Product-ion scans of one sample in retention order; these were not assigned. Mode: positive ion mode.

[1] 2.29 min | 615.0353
masses <- c(53.974, 82.934, 143.002, 161.012, 186.991, 205.002, 211.027, 223.012, 229.037, 248.992, 255.017, 267.002, 299.006, 317.018, 318.997, 335.028, 337.008, 342.996, 361.007, 386.988, 404.997, 423.007)
heights <- c(57, 71, 175, 181, 168, 409, 103, 277, 105, 717, 128, 635, 95, 267, 117, 81, 152, 122, 243, 141, 900, 999)

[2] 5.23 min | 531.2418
masses <- c(97.009, 315.069, 467.189, 499.211, 531.240)
heights <- c(30, 212, 999, 69, 524)

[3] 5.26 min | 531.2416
masses <- c(66.044, 82.933, 97.090, 168.034, 177.088, 297.049, 315.069, 332.323, 378.190, 467.189, 468.015, 499.216, 531.240)
heights <- c(38, 37, 39, 42, 49, 50, 265, 44, 45, 999, 57, 131, 677)

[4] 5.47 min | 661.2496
masses <- c(204.066, 223.093, 261.041, 279.051, 297.063, 302.067, 461.146, 479.142)
heights <- c(32, 202, 175, 569, 25, 22, 999, 30)

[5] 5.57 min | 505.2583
masses <- c(119.085, 139.112, 151.112, 159.022, 173.117, 177.033, 193.028, 205.090, 219.138, 233.153, 235.132, 254.120, 270.118, 293.212, 340.230, 355.132, 368.227, 373.142, 377.284, 384.220, 394.202, 402.231, 405.229, 405.275, 412.213, 423.289, 433.272, 441.244, 441.300, 451.281, 459.250, 469.235, 469.294, 487.245, 487.306, 505.252)
heights <- c(23, 35, 24, 26, 30, 59, 27, 25, 25, 24, 25, 34, 26, 120, 111, 43, 38, 116, 55, 118, 57, 666, 24, 76, 134, 230, 28, 35, 85, 123, 25, 181, 981, 178, 999, 114)

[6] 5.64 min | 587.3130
masses <- c(142.938, 277.113, 295.121, 295.155, 313.133, 318.140, 318.344, 331.143, 336.148, 407.175, 411.169, 425.185, 437.221, 455.234, 533.279, 551.289, 569.292)
heights <- c(183, 77, 602, 29, 999, 25, 22, 229, 31, 37, 24, 102, 225, 27, 190, 648, 41)

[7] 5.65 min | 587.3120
masses <- c(67.067, 95.085, 132.824, 142.939, 177.120, 277.112, 295.121, 313.099, 313.133, 318.258, 331.142, 341.209, 373.970, 416.214, 423.206, 425.185, 437.222, 455.233, 533.278, 551.289, 569.297, 587.305)
heights <- c(25, 26, 29, 68, 36, 55, 543, 63, 999, 29, 212, 32, 31, 35, 39, 79, 145, 34, 147, 620, 43, 40)

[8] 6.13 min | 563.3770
masses <- c(111.118, 177.088, 193.120, 203.874, 207.099, 223.130, 253.141, 283.151, 299.181, 325.115, 329.194, 369.224, 554.688)
heights <- c(37, 944, 128, 38, 999, 478, 820, 262, 57, 41, 218, 56, 66)

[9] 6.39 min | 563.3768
masses <- c(60.896, 62.979, 82.955, 106.964, 139.983, 177.088, 193.118, 207.099, 223.130, 253.141, 271.918, 283.151, 329.194, 335.665, 335.745, 358.966, 369.225, 424.716, 456.750)
heights <- c(33, 35, 35, 34, 39, 718, 96, 999, 410, 623, 40, 209, 103, 57, 43, 39, 76, 53, 38)

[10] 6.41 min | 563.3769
masses <- c(78.887, 82.930, 131.107, 177.088, 193.120, 207.099, 223.130, 253.141, 280.194, 283.151, 299.182, 329.191, 335.666, 369.225, 515.763, 535.883, 538.563)
heights <- c(41, 44, 71, 999, 168, 881, 625, 751, 52, 261, 67, 110, 62, 82, 56, 59, 54)

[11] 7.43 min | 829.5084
masses <- c(79.869, 101.872, 315.967, 362.058, 519.288, 551.279, 810.279, 829.508)
heights <- c(50, 73, 59, 64, 352, 112, 108, 999)

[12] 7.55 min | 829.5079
masses <- c(126.870, 186.777, 276.084, 333.203, 412.802, 492.581, 519.290, 551.283, 616.120, 747.634, 747.753, 783.471, 829.505)
heights <- c(47, 47, 45, 111, 45, 54, 300, 129, 51, 91, 52, 72, 999)

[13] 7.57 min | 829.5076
masses <- c(83.865, 161.915, 191.820, 202.886, 333.203, 399.081, 519.294, 551.282, 783.477, 829.506)
heights <- c(30, 35, 35, 34, 93, 41, 342, 167, 41, 999)

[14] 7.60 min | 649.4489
masses <- c(59.050, 131.107, 177.088, 193.120, 207.099, 223.130, 251.125, 253.141, 269.172, 283.151, 299.182, 339.215, 369.224)
heights <- c(36, 50, 931, 350, 504, 999, 24, 613, 82, 42, 85, 21, 51)

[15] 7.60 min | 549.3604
masses <- c(59.050, 131.107, 163.073, 177.088, 179.104, 193.119, 207.099, 209.115, 223.130, 223.153, 239.125, 251.126, 253.141, 255.155, 269.137, 283.151, 287.145, 299.181, 315.177, 325.198, 355.213, 369.225)
heights <- c(35, 33, 320, 947, 86, 102, 999, 97, 521, 21, 232, 32, 783, 22, 174, 114, 23, 23, 123, 29, 21, 69)

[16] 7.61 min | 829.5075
masses <- c(69.070, 71.982, 104.967, 333.203, 519.292, 551.283, 635.472, 829.506)
heights <- c(15, 17, 18, 53, 248, 148, 19, 999)

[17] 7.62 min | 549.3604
masses <- c(59.050, 131.107, 163.073, 177.088, 179.104, 193.120, 207.099, 209.114, 223.130, 239.125, 251.126, 253.140, 255.157, 269.135, 283.151, 285.165, 315.178, 325.198, 337.199, 369.224)
heights <- c(22, 64, 322, 999, 96, 69, 974, 97, 462, 237, 38, 750, 29, 193, 120, 24, 134, 28, 22, 42)

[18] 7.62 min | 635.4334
masses <- c(59.050, 131.107, 163.073, 177.088, 179.104, 193.120, 207.099, 209.115, 223.130, 239.124, 251.125, 253.140, 255.156, 267.157, 269.136, 285.167, 293.173, 325.196, 339.213, 355.208, 369.225, 549.165, 594.170, 631.267)
heights <- c(48, 46, 228, 999, 248, 268, 383, 127, 790, 145, 45, 376, 41, 31, 22, 52, 29, 37, 36, 26, 50, 31, 20, 21)

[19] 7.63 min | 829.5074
masses <- c(59.926, 144.893, 184.076, 199.012, 333.203, 504.261, 519.294, 551.286, 683.518, 829.506)
heights <- c(17, 19, 19, 20, 65, 20, 262, 147, 21, 999)

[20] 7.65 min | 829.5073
masses <- c(62.937, 127.039, 146.850, 153.950, 184.074, 214.896, 333.204, 503.743, 519.292, 551.287, 551.366, 551.397, 627.102, 829.506)
heights <- c(25, 27, 29, 26, 30, 27, 38, 32, 248, 169, 28, 28, 37, 999)

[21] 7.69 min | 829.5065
masses <- c(82.929, 96.870, 184.073, 215.839, 300.738, 330.758, 465.989, 481.756, 519.293, 551.283, 602.714, 703.404, 726.829, 746.405, 829.506)
heights <- c(67, 58, 68, 58, 59, 58, 60, 63, 206, 175, 70, 73, 67, 111, 999)

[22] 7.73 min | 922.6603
masses <- c(95.086, 159.117, 181.086, 203.180, 229.195, 239.179, 247.206, 257.190, 275.200, 283.207, 300.233, 301.216, 319.227, 335.221, 361.239, 363.254, 375.289, 378.263, 396.274, 435.310, 435.367)
heights <- c(37, 22, 28, 43, 74, 97, 21, 697, 820, 41, 30, 119, 387, 999, 23, 39, 54, 274, 628, 316, 21)

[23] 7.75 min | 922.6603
masses <- c(203.179, 229.195, 239.180, 257.190, 275.200, 283.205, 292.826, 301.215, 319.227, 335.221, 375.287, 378.264, 396.275, 435.311, 740.571, 746.282, 753.691)
heights <- c(41, 97, 96, 579, 746, 38, 41, 113, 385, 999, 53, 259, 595, 290, 41, 73, 46)

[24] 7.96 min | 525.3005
masses <- c(73.077, 124.007, 261.107, 263.799, 270.949, 329.973, 347.180, 379.206, 397.130, 407.201, 433.253, 447.853, 465.278, 493.274, 497.310, 502.577, 525.300)
heights <- c(8, 7, 29, 7, 7, 9, 241, 26, 7, 215, 67, 8, 44, 188, 8, 8, 999)

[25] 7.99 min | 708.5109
masses <- c(61.041, 280.260, 392.996, 439.202, 495.266, 527.565, 551.328, 607.390, 663.453)
heights <- c(26, 34, 32, 133, 973, 32, 999, 905, 620)

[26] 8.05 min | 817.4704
masses <- c(177.088, 191.107, 207.099, 223.130, 235.132, 253.141, 262.253, 263.257, 280.264, 281.267, 283.151, 298.274, 329.193, 397.200, 543.271, 559.265, 561.282, 575.292, 591.294, 601.574, 603.291, 605.308, 607.321, 619.586, 635.318, 636.592, 637.341, 637.595, 645.337, 654.604, 655.606, 667.343, 677.365, 689.365, 721.391, 753.417)
heights <- c(246, 256, 435, 56, 68, 214, 88, 46, 98, 58, 304, 41, 151, 81, 40, 179, 86, 61, 203, 35, 50, 61, 34, 144, 192, 148, 78, 999, 97, 38, 356, 71, 69, 80, 101, 34)

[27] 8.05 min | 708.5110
masses <- c(58.065, 74.943, 200.103, 394.345, 411.187, 439.204, 495.266, 541.490, 551.244, 551.328, 607.391, 663.453)
heights <- c(27, 28, 29, 35, 34, 121, 967, 35, 64, 999, 906, 635)

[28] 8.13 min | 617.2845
masses <- c(57.071, 59.050, 81.071, 83.086, 95.086, 109.102, 121.101, 131.107, 135.117, 141.088, 146.982, 175.149, 177.029, 177.088, 193.120, 207.099, 221.055, 223.130, 251.125, 253.140, 261.221, 269.172, 277.118, 335.258, 339.289, 341.305, 363.156, 381.166, 443.123, 461.133, 499.185, 517.197, 543.212, 561.222, 599.501, 617.285)
heights <- c(6, 8, 6, 6, 8, 5, 6, 12, 5, 14, 27, 5, 8, 170, 122, 45, 32, 139, 5, 36, 5, 14, 158, 7, 7, 8, 11, 15, 48, 8, 29, 49, 8, 44, 6, 999)

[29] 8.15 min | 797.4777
masses <- c(64.923, 83.056, 112.898, 184.073, 192.186, 341.208, 359.219, 401.229, 419.240, 519.296, 737.460, 747.502, 797.485)
heights <- c(21, 24, 23, 199, 26, 248, 180, 380, 731, 124, 204, 32, 999)

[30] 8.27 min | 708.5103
masses <- c(62.903, 82.929, 89.060, 172.962, 190.047, 215.030, 215.168, 221.191, 271.194, 318.204, 439.205, 495.266, 497.089, 551.328, 607.390, 663.453)
heights <- c(27, 28, 32, 28, 29, 34, 28, 29, 31, 36, 142, 999, 32, 941, 989, 587)

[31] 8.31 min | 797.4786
masses <- c(154.898, 184.074, 185.075, 289.020, 341.208, 359.220, 401.228, 419.240, 441.977, 463.260, 515.775, 583.023, 595.480, 606.562, 674.309, 737.459, 797.480)
heights <- c(28, 228, 36, 25, 246, 184, 198, 509, 31, 27, 26, 25, 27, 26, 31, 224, 999)

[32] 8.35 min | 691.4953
masses <- c(131.107, 177.088, 193.120, 207.099, 223.130, 239.161, 253.115, 253.140, 265.177, 267.155, 269.172, 295.187, 311.218, 325.197, 339.214, 341.229, 369.223, 411.270, 481.254, 658.241, 691.493)
heights <- c(24, 950, 723, 318, 999, 49, 21, 314, 63, 24, 172, 243, 24, 48, 53, 66, 25, 42, 81, 23, 58)

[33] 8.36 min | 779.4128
masses <- c(146.981, 157.925, 184.073, 349.067, 384.061, 504.128, 605.274, 631.283, 717.359, 746.357, 748.810, 779.404)
heights <- c(56, 42, 141, 45, 50, 54, 48, 155, 173, 58, 53, 999)

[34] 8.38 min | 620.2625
masses <- c(88.076, 441.166, 454.176, 473.197, 474.204, 475.212, 506.232, 519.241, 533.217, 534.227, 545.218, 560.239, 561.249, 575.106, 577.247, 588.236, 592.268, 605.239, 620.262)
heights <- c(8, 16, 8, 101, 12, 10, 7, 20, 159, 7, 11, 88, 273, 6, 14, 114, 12, 26, 999)

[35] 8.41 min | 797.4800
masses <- c(58.936, 100.956, 125.000, 184.073, 185.076, 341.209, 359.219, 401.231, 419.240, 455.232, 484.873, 491.852, 673.160, 737.454, 774.221, 782.705, 797.478)
heights <- c(19, 24, 23, 367, 48, 225, 192, 222, 369, 23, 29, 24, 25, 122, 30, 29, 999)

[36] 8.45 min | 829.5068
masses <- c(81.070, 90.863, 93.070, 131.925, 185.042, 243.084, 247.132, 258.024, 301.090, 335.258, 369.149, 371.166, 425.212, 465.208, 469.328, 501.826, 519.293, 533.274, 551.284, 553.306, 578.300, 591.310, 593.325, 633.362, 647.374, 673.393, 701.421, 702.431, 703.411, 719.434, 731.438, 743.434, 778.503, 783.470, 811.489, 829.504)
heights <- c(32, 32, 28, 34, 39, 55, 33, 31, 45, 48, 51, 65, 68, 42, 61, 49, 439, 59, 69, 48, 50, 146, 39, 48, 103, 52, 127, 227, 53, 74, 62, 999, 38, 60, 170, 319)

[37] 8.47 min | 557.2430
masses <- c(232.928, 297.270, 340.096, 341.107, 353.130, 362.886, 397.171, 453.194, 499.197, 511.235, 523.189, 535.696, 557.242)
heights <- c(112, 27, 29, 104, 27, 68, 245, 999, 27, 899, 25, 30, 195)

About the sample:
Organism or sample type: Theobroma cacao
Mass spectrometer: Orbitrap Fusion
Sample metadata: material: stem; setting: botanical garden, adult live plants
Study: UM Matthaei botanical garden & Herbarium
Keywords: Plant peptides
